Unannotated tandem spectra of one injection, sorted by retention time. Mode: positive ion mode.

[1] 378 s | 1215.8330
	m/z 431.254 intensité 30
	m/z 432.254 intensité 8
	m/z 823.536 intensité 100
	m/z 824.538 intensité 43
	m/z 825.550 intensité 11
	m/z 826.538 intensité 3

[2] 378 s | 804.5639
	m/z 357.277 intensité 9
	m/z 410.327 intensité 7
	m/z 413.265 intensité 13
	m/z 414.269 intensité 3
	m/z 415.280 intensité 100
	m/z 416.284 intensité 17
	m/z 433.290 intensité 14

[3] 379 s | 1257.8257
	m/z 473.240 intensité 100
	m/z 474.242 intensité 22
	m/z 475.240 intensité 28
	m/z 476.242 intensité 9
	m/z 829.559 intensité 4
	m/z 865.543 intensité 25
	m/z 866.549 intensité 12
	m/z 867.529 intensité 10
	m/z 868.527 intensité 3

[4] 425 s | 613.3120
	m/z 123.038 intensité 100
	m/z 137.055 intensité 81
	m/z 181.081 intensité 72
	m/z 193.080 intensité 62
	m/z 237.109 intensité 45
	m/z 253.102 intensité 47
	m/z 311.144 intensité 61
	m/z 321.235 intensité 55
	m/z 329.157 intensité 54
	m/z 365.135 intensité 62

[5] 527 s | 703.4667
	m/z 184.073 intensité 48
	m/z 233.117 intensité 7
	m/z 265.103 intensité 4
	m/z 327.160 intensité 5
	m/z 335.216 intensité 26
	m/z 369.247 intensité 4
	m/z 391.245 intensité 17
	m/z 428.222 intensité 4
	m/z 563.492 intensité 8
	m/z 703.470 intensité 100

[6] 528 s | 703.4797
	m/z 137.059 intensité 3
	m/z 181.077 intensité 3
	m/z 184.071 intensité 16
	m/z 237.106 intensité 3
	m/z 335.216 intensité 16
	m/z 336.224 intensité 7
	m/z 391.253 intensité 12
	m/z 392.256 intensité 4
	m/z 401.201 intensité 3
	m/z 703.481 intensité 100

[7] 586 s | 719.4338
	m/z 123.040 intensité 11
	m/z 137.055 intensité 10
	m/z 183.058 intensité 9
	m/z 184.072 intensité 61
	m/z 255.112 intensité 15
	m/z 325.161 intensité 8
	m/z 327.130 intensité 13
	m/z 327.173 intensité 16
	m/z 329.152 intensité 100
	m/z 330.156 intensité 21

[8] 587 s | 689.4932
	m/z 123.040 intensité 14
	m/z 177.091 intensité 9
	m/z 181.079 intensité 9
	m/z 183.064 intensité 8
	m/z 193.079 intensité 8
	m/z 295.114 intensité 14
	m/z 299.182 intensité 9
	m/z 335.221 intensité 17
	m/z 552.535 intensité 13
	m/z 689.487 intensité 100

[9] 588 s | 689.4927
	m/z 209.075 intensité 5
	m/z 255.120 intensité 5
	m/z 295.112 intensité 6
	m/z 295.149 intensité 9
	m/z 296.120 intensité 8
	m/z 297.127 intensité 11
	m/z 335.216 intensité 17
	m/z 391.244 intensité 12
	m/z 552.543 intensité 6
	m/z 689.497 intensité 100

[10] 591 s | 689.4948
	m/z 107.083 intensité 3
	m/z 137.055 intensité 4
	m/z 181.082 intensité 4
	m/z 193.079 intensité 5
	m/z 209.078 intensité 5
	m/z 335.218 intensité 22
	m/z 336.223 intensité 5
	m/z 369.180 intensité 4
	m/z 391.240 intensité 11
	m/z 689.493 intensité 100

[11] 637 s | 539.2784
	m/z 123.037 intensité 10
	m/z 181.081 intensité 18
	m/z 209.075 intensité 9
	m/z 247.090 intensité 8
	m/z 251.124 intensité 9
	m/z 279.116 intensité 10
	m/z 282.276 intensité 100
	m/z 283.280 intensité 26
	m/z 293.133 intensité 10
	m/z 299.308 intensité 26

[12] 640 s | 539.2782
	m/z 181.082 intensité 9
	m/z 195.100 intensité 11
	m/z 223.091 intensité 13
	m/z 235.129 intensité 10
	m/z 249.118 intensité 8
	m/z 254.144 intensité 9
	m/z 281.289 intensité 14
	m/z 282.277 intensité 100
	m/z 283.284 intensité 16
	m/z 299.307 intensité 18

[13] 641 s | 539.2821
	m/z 123.040 intensité 29
	m/z 181.083 intensité 23
	m/z 207.093 intensité 14
	m/z 221.109 intensité 17
	m/z 235.097 intensité 13
	m/z 253.104 intensité 13
	m/z 281.296 intensité 13
	m/z 282.277 intensité 100
	m/z 283.286 intensité 25
	m/z 299.306 intensité 11

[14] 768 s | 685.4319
	m/z 179.068 intensité 12
	m/z 195.098 intensité 14
	m/z 237.110 intensité 20
	m/z 253.135 intensité 11
	m/z 311.144 intensité 10
	m/z 365.173 intensité 10
	m/z 367.174 intensité 10
	m/z 369.184 intensité 13
	m/z 383.208 intensité 11
	m/z 685.433 intensité 100

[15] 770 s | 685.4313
	m/z 123.042 intensité 8
	m/z 193.084 intensité 6
	m/z 195.097 intensité 6
	m/z 237.105 intensité 6
	m/z 238.117 intensité 5
	m/z 253.101 intensité 5
	m/z 255.115 intensité 5
	m/z 311.141 intensité 6
	m/z 383.199 intensité 6
	m/z 685.432 intensité 100

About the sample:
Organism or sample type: Mus musculus
MS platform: maXis
Study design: Fecal cultures were incubated with microbially conjugated bile acids (amino acid conjugates of Gly, Ile, Leu, Phe, Tyr) at three concentrations. Blanks, extraction blanks, no-sample wells and unexposed fecal samples serve as controls.
Preparation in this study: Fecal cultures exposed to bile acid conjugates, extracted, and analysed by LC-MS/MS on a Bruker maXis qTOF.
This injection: dose: 25 uM; material: fecal culture; method: LC-MS maXis; treatment: Gly-conjugated bile acid
Project: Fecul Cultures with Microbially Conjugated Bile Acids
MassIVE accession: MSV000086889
